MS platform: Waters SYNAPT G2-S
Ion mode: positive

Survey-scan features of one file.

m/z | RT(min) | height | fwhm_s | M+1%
261.082 | 5.31 | 1.1e3 | 6 | -
810.008 | 5.31 | 8.4e2 | 9 | -
818.967 | 5.31 | 7.6e2 | 11 | -
572.029 | 5.31 | 5.9e2 | 5 | -
456.963 | 5.31 | 5.9e2 | 6 | -
784.977 | 5.33 | 2.3e3 | 12 | -
306.986 | 5.33 | 1.4e3 | 5 | -
841.984 | 5.33 | 1.3e3 | 14 | -
361.049 | 5.33 | 1.0e3 | 4 | -
162.014 | 5.33 | 7.6e2 | 6 | -
842.972 | 5.33 | 6.5e2 | 12 | -
813.997 | 5.33 | 6.3e2 | 13 | 59
479.091 | 5.33 | 5.6e2 | 6 | -
789.991 | 5.33 | 5.5e2 | 10 | -
677.976 | 5.35 | 1.4e3 | 13 | 41
328.967 | 5.35 | 1.4e3 | 5 | -
456.966 | 5.35 | 8.0e2 | 11 | -
613.987 | 5.35 | 7.6e2 | 10 | -
344.985 | 5.35 | 6.7e2 | 12 | -
678.966 | 5.35 | 6.6e2 | 4 | -
500.992 | 5.35 | 6.0e2 | 16 | -
450.978 | 5.35 | 5.9e2 | 9 | -
690.991 | 5.35 | 5.8e2 | 11 | -
830.994 | 5.35 | 5.7e2 | 13 | 77
600.018 | 5.35 | 5.4e2 | 14 | -
593.325 | 5.35 | 5.2e2 | 6 | -
803.525 | 5.35 | 5.1e2 | 7 | -
326.019 | 5.35 | 5.1e2 | 5 | -
226.045 | 5.36 | 1.9e3 | 7 | 19
636.975 | 5.36 | 1.4e3 | 11 | 39
800.981 | 5.36 | 1.1e3 | 8 | -
736.971 | 5.36 | 9.1e2 | 12 | -
764.025 | 5.36 | 8.2e2 | 12 | -
772.994 | 5.36 | 7.1e2 | 10 | 51
518.013 | 5.36 | 6.1e2 | 13 | -
353.118 | 5.36 | 6.1e2 | 7 | -
761.517 | 5.38 | 1.3e3 | 9 | -
718.976 | 5.38 | 1.0e3 | 10 | 49
731.993 | 5.38 | 6.9e2 | 16 | -
658.040 | 5.38 | 6.3e2 | 8 | -
